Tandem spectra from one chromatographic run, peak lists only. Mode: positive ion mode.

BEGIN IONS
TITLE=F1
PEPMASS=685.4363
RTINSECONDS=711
115.967 53
136.039 56
137.129 56
193.087 102
203.068 55
209.112 65
221.148 50
233.033 117
246.119 50
249.150 63
287.121 50
289.115 58
337.138 62
357.193 62
382.145 55
419.177 84
485.245 53
565.490 51
573.408 52
587.493 155
685.432 999
END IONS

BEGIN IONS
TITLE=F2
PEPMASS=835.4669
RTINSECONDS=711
123.042 55
124.094 61
190.047 52
195.002 60
198.973 697
216.984 72
218.136 48
219.101 73
225.082 48
239.085 47
251.109 109
275.082 57
299.161 51
302.994 49
314.169 47
314.907 54
421.212 47
440.087 50
463.126 58
475.241 62
493.145 51
508.160 60
511.237 212
529.096 50
734.829 55
765.031 49
767.482 999
768.478 452
769.483 274
770.454 72
777.741 57
END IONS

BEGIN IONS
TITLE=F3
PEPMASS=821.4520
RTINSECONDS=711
133.106 45
164.923 66
176.070 53
177.165 49
198.972 895
216.984 114
226.022 54
237.112 57
238.960 99
268.122 49
301.200 77
311.118 58
311.150 78
346.003 44
379.204 50
395.188 47
397.279 45
484.033 53
485.211 48
497.214 46
549.005 51
552.526 44
753.322 62
753.463 999
754.464 367
755.478 101
756.445 57
759.053 58
774.429 47
780.389 52
END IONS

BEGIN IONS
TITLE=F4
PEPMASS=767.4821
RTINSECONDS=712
198.974 999
199.981 35
216.984 127
217.988 20
301.209 47
489.255 81
511.236 54
539.266 22
552.512 28
767.480 514
END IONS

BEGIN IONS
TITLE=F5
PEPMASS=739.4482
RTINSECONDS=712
96.090 22
123.118 30
176.981 23
180.111 29
183.060 25
185.991 23
197.077 24
198.974 999
199.980 36
216.986 161
273.180 25
279.119 40
285.240 27
287.198 40
289.083 29
293.237 22
295.123 24
295.152 22
387.178 30
415.133 22
423.193 33
443.241 25
461.233 40
483.220 34
497.221 37
523.473 72
551.359 25
551.507 75
552.521 27
665.423 31
666.426 29
721.432 22
735.482 21
736.474 25
737.490 37
739.449 510
END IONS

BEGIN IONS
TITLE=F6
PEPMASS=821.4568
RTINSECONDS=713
125.132 55
159.964 39
164.925 58
196.104 40
198.975 717
199.979 55
205.042 51
216.975 84
220.919 50
232.960 44
235.095 46
238.973 44
251.118 38
268.136 45
282.304 37
293.138 40
301.208 84
309.279 46
314.274 46
315.188 38
328.348 38
339.084 44
407.236 48
423.199 38
437.190 40
475.246 44
489.198 44
489.274 44
497.227 119
523.175 44
641.130 42
736.478 44
753.467 999
754.472 349
755.464 102
767.483 40
END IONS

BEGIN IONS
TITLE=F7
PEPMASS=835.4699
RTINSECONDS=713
198.974 999
200.985 96
211.096 50
216.989 73
217.987 63
249.115 87
266.988 64
307.143 49
315.213 58
329.242 49
377.259 62
421.212 48
464.184 63
511.234 60
531.148 51
542.487 48
564.184 108
753.468 94
767.280 60
767.481 854
768.477 419
769.494 62
770.499 57
END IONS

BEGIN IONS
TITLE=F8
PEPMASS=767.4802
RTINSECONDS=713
137.018 22
176.994 32
198.974 999
199.984 42
214.948 46
216.984 109
301.208 65
313.278 25
437.193 26
465.229 22
489.260 55
490.277 22
511.238 87
551.495 62
693.444 23
767.480 547
END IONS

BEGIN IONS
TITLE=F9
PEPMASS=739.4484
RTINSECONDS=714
124.940 46
135.005 36
158.965 41
176.999 34
177.944 31
179.105 31
191.033 34
198.974 999
199.974 48
216.986 194
217.058 39
237.141 31
256.978 31
283.035 35
285.123 48
301.222 45
306.138 35
337.969 33
349.119 31
389.076 31
397.188 35
399.147 32
409.173 54
412.233 34
423.202 39
461.241 37
475.251 44
483.173 32
483.208 83
484.210 39
523.475 111
551.424 40
551.512 110
565.526 61
679.410 32
739.451 721
END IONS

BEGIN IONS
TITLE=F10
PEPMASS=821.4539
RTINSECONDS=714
153.129 46
176.068 42
177.092 66
181.084 49
184.885 52
198.946 55
198.974 970
216.988 56
217.092 47
258.930 68
273.067 42
295.147 42
302.973 42
309.170 60
311.174 45
324.122 40
328.358 49
402.298 51
423.189 58
433.189 40
446.009 43
489.260 51
550.941 48
552.499 60
555.242 68
566.171 43
685.445 69
753.343 79
753.463 999
754.480 376
754.545 49
755.452 94
755.487 97
773.371 60
774.428 47
819.675 40
END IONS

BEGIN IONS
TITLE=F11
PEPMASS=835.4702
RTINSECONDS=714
125.073 48
137.054 47
142.951 45
158.961 50
189.029 42
198.974 363
199.976 49
204.070 39
205.154 39
214.084 45
216.985 170
302.216 51
327.291 77
395.158 44
399.171 49
424.904 39
461.223 47
471.176 42
504.263 44
519.122 40
741.444 52
766.538 40
767.481 999
768.488 317
781.489 39
END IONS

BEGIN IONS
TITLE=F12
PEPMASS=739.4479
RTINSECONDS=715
123.046 28
153.061 32
166.094 24
176.997 24
179.072 45
181.042 23
197.073 28
198.974 999
199.975 34
213.049 39
215.003 29
216.982 52
237.111 28
261.219 27
287.185 40
299.267 29
301.207 54
313.267 29
323.141 27
329.127 25
349.161 32
381.185 38
423.181 30
429.237 26
437.194 45
461.224 38
483.215 53
489.261 36
497.230 30
523.480 40
524.470 27
551.503 62
665.452 38
736.483 34
737.496 29
739.449 521
END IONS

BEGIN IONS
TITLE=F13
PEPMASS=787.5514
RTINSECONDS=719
124.091 119
177.017 42
179.073 31
195.004 999
195.989 26
196.011 120
198.979 41
217.102 26
243.931 32
263.164 26
321.150 26
325.059 29
338.055 29
341.026 28
367.170 26
385.171 29
421.144 26
469.145 31
534.355 27
549.331 35
593.542 32
594.560 39
615.471 28
787.550 41
END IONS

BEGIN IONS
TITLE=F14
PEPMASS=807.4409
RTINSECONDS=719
135.118 50
149.093 51
195.002 65
198.975 999
207.087 53
216.985 157
228.937 57
254.961 50
273.068 57
287.122 54
288.180 57
313.272 53
327.292 56
369.142 63
389.092 54
397.083 68
409.176 59
428.242 56
451.294 51
475.255 112
482.231 70
497.226 50
503.342 73
504.298 50
525.261 72
526.249 70
538.474 57
549.418 62
567.299 60
600.087 49
621.584 61
739.453 494
740.460 364
741.451 65
753.489 49
END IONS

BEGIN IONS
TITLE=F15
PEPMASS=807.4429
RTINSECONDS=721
101.077 64
163.072 53
164.927 49
176.989 53
198.974 999
199.972 48
214.022 42
216.980 47
231.060 42
265.137 57
279.092 55
285.242 64
301.218 58
302.981 83
321.152 52
323.156 91
339.092 72
339.136 63
347.184 45
363.072 42
454.263 63
481.159 46
523.175 47
551.156 52
643.499 42
725.497 51
739.447 464
740.447 111
740.509 46
741.389 54
741.466 72
753.388 42
753.438 51
766.372 45
END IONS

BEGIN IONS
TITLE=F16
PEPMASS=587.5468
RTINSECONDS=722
151.117 41
163.077 48
165.077 56
200.122 42
216.919 54
218.925 60
219.040 47
219.211 49
242.928 46
283.111 42
287.126 43
300.294 87
301.299 62
306.032 47
409.215 41
443.205 54
448.207 55
501.018 41
587.545 999
END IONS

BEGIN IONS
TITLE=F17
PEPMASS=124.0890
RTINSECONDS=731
122.096 104
124.088 999
END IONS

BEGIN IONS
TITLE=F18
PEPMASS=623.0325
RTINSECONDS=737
204.972 52
245.938 69
248.978 39
268.988 40
269.932 61
274.926 43
287.946 67
289.941 144
290.010 40
290.923 46
291.935 54
292.926 37
311.946 38
329.957 43
331.953 160
333.958 35
349.968 36
351.958 95
352.946 47
353.954 59
391.980 37
393.968 222
395.963 49
413.974 196
414.964 39
415.971 161
433.978 39
455.984 178
457.979 80
475.990 285
477.986 358
478.978 39
540.004 999
541.006 98
558.018 320
623.031 782
END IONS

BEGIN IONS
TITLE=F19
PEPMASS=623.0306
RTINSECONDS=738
125.993 43
204.974 67
245.934 51
269.931 56
287.947 81
289.945 79
290.926 38
311.946 48
329.958 47
331.953 199
333.948 61
349.970 34
351.956 101
353.953 60
371.969 61
373.964 31
393.919 43
393.969 248
395.965 72
411.978 52
413.927 37
413.975 178
414.959 41
415.970 197
416.956 35
455.985 205
457.990 94
475.996 192
477.986 432
478.990 47
540.006 999
541.012 88
558.017 332
559.022 31
602.020 37
623.032 874
END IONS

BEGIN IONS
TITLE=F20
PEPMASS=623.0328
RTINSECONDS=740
204.975 41
247.935 36
269.936 58
274.928 49
287.947 43
289.942 72
290.926 52
291.941 49
309.952 37
329.957 57
331.952 155
333.953 38
351.963 108
352.943 36
353.950 47
371.964 35
373.956 59
391.978 41
393.969 173
395.963 40
413.975 134
414.970 34
415.973 157
455.984 172
457.980 84
475.991 205
476.997 30
477.988 387
478.987 67
540.004 999
541.008 93
558.018 335
559.018 71
623.031 758
END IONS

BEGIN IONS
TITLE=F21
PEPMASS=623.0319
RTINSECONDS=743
125.994 47
168.002 40
269.935 44
274.933 40
287.950 46
289.939 68
290.922 62
291.935 47
309.950 35
311.948 42
331.950 146
333.947 37
351.960 128
352.943 62
353.955 58
391.972 33
393.969 251
395.967 33
413.976 182
415.971 152
455.987 224
457.981 86
475.995 245
476.999 35
477.988 425
478.987 50
540.005 999
541.009 123
558.018 382
559.025 44
623.033 724
END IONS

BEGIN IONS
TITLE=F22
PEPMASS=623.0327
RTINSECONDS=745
125.992 32
204.974 32
267.938 31
269.933 42
287.947 35
289.943 95
290.928 60
291.935 63
292.921 34
311.946 31
329.956 40
331.953 139
333.945 40
349.960 42
351.958 81
353.953 43
371.966 30
373.961 41
391.974 50
393.968 248
394.970 38
395.968 53
411.980 35
413.975 157
415.971 161
455.985 227
457.978 61
475.994 204
476.996 43
477.989 418
478.984 40
540.005 999
541.008 108
558.016 346
559.018 47
623.034 855
END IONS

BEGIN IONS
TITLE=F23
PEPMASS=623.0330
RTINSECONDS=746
269.938 34
287.946 57
289.942 84
290.925 56
291.938 58
311.946 54
329.954 34
331.951 133
333.945 56
349.962 40
351.959 94
352.939 35
353.954 62
373.964 36
393.970 217
411.984 41
413.975 184
415.971 188
455.987 263
457.982 59
475.992 238
476.996 34
477.987 376
478.989 50
540.005 972
541.009 119
558.015 363
602.022 33
623.032 999
END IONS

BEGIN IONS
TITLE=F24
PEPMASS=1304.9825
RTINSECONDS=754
582.016 141
602.026 106
619.939 27
622.046 26
637.944 25
663.944 60
681.950 135
683.838 21
683.950 286
684.960 54
685.954 116
701.854 28
701.963 999
702.963 137
703.881 32
703.962 394
704.956 68
711.955 118
713.953 57
724.965 30
END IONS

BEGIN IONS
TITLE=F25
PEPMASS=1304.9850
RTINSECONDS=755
582.016 130
602.021 56
622.020 20
637.942 28
639.945 20
663.937 28
681.964 93
683.953 374
684.950 64
685.949 135
686.949 22
701.965 999
702.966 138
703.965 399
704.968 66
711.958 151
713.952 63
END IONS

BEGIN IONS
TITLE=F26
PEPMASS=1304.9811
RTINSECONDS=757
561.005 22
582.015 124
599.940 26
602.022 77
637.952 44
663.947 33
681.957 142
682.954 23
683.958 236
684.949 60
685.952 140
686.958 22
701.963 999
702.967 99
703.962 406
704.969 50
711.961 118
712.957 31
713.955 55
724.985 30
1304.981 36
END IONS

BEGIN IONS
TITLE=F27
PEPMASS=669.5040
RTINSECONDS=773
147.072 32
232.974 27
246.995 25
250.938 28
323.904 31
331.959 25
440.719 29
453.763 27
477.344 24
477.976 51
520.743 29
521.256 28
529.624 35
538.016 27
540.001 119
541.005 32
543.092 30
582.019 59
601.959 36
602.027 210
621.868 33
621.977 119
622.029 999
622.948 30
623.026 131
624.065 35
624.693 34
642.033 28
END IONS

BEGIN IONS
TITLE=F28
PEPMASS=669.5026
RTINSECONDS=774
223.796 31
231.908 27
253.909 34
282.883 34
288.785 31
316.871 33
389.797 34
483.889 28
488.480 30
506.724 36
519.993 32
540.012 118
542.975 30
548.734 33
582.034 35
602.032 189
603.020 33
622.029 999
623.034 241
624.035 29
640.998 43
641.996 27
END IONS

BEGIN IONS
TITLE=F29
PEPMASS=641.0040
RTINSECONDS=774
101.061 194
151.144 131
306.044 127
323.259 163
468.800 220
482.785 155
486.831 160
538.017 143
539.967 158
540.004 131
602.018 999
602.931 146
603.016 327
622.035 146
640.995 210
END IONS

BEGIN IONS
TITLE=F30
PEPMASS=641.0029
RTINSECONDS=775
191.011 135
248.974 175
253.984 170
304.892 137
332.842 140
428.732 173
465.293 168
540.512 173
541.009 186
582.023 137
597.994 155
602.024 999
603.037 295
622.030 369
623.037 147
END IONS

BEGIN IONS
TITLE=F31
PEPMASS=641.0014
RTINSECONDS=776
279.030 107
383.851 115
394.953 152
489.663 136
504.135 113
558.012 109
582.025 116
602.026 999
602.987 113
603.028 148
622.023 150
637.965 207
END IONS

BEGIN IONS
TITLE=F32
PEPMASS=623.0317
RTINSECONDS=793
269.934 37
287.948 43
289.941 69
290.928 43
291.938 39
311.945 35
329.957 44
331.952 119
333.947 58
349.963 40
351.960 91
353.956 58
373.962 42
393.969 209
395.965 44
413.975 165
415.971 151
455.985 212
457.983 72
475.993 237
477.988 399
478.989 49
540.005 999
541.010 122
558.014 346
623.032 915
END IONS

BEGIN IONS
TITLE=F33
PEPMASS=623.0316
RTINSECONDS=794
247.932 42
269.936 46
274.931 34
287.948 43
289.943 73
290.924 44
291.937 48
311.945 42
331.953 128
333.948 46
349.961 38
351.959 86
352.942 33
353.955 45
373.964 35
391.974 34
393.968 238
395.965 38
411.983 35
413.975 138
415.971 131
416.964 33
455.985 215
457.980 67
475.992 253
477.988 374
478.988 50
540.005 999
541.007 115
558.016 356
559.020 39
623.032 894
END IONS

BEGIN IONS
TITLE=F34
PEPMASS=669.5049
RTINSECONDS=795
125.995 46
266.930 51
290.905 55
455.990 87
469.979 44
520.008 65
539.999 264
541.003 61
541.760 45
542.806 50
558.019 62
582.014 107
602.034 122
622.028 999
623.031 184
639.457 53
END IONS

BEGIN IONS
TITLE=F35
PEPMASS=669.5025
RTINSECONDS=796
247.997 54
327.964 58
343.215 39
361.010 55
384.877 41
453.011 53
457.973 46
458.970 40
478.000 54
486.685 47
495.746 48
519.974 40
540.014 146
602.020 201
603.014 39
621.920 38
622.028 999
623.035 125
624.022 40
641.000 45
658.006 45
END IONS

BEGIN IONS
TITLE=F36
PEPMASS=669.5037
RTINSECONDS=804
220.095 44
311.024 42
352.938 44
475.985 54
538.016 41
540.007 71
602.024 95
622.028 999
623.018 110
623.052 110
624.035 92
640.978 47
659.974 49
END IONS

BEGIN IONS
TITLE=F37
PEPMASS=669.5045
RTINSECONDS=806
316.966 42
375.924 34
394.958 57
477.989 48
520.031 59
540.015 121
582.019 53
602.028 196
603.012 48
621.952 45
622.026 999
623.025 168
624.043 78
652.982 35
END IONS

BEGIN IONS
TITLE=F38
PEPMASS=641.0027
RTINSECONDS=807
168.001 82
439.907 72
517.999 70
538.013 67
540.024 82
582.027 123
602.024 999
602.093 77
603.014 123
END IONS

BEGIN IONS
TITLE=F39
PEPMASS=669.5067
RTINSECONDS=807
247.168 52
351.260 48
353.972 64
395.987 50
539.922 47
539.996 94
590.827 47
601.944 46
602.029 127
611.913 46
622.031 999
623.031 196
END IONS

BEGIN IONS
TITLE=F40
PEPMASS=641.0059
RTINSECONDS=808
250.933 48
308.893 48
310.962 61
517.997 60
540.018 55
541.019 76
556.751 49
575.953 71
582.003 151
583.028 63
601.845 51
601.891 85
602.025 999
603.021 160
613.182 76
END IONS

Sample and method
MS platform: maXis
Run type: blank
Study: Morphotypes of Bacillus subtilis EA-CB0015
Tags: Bacillus subtilis, Morphotype B. subtilis
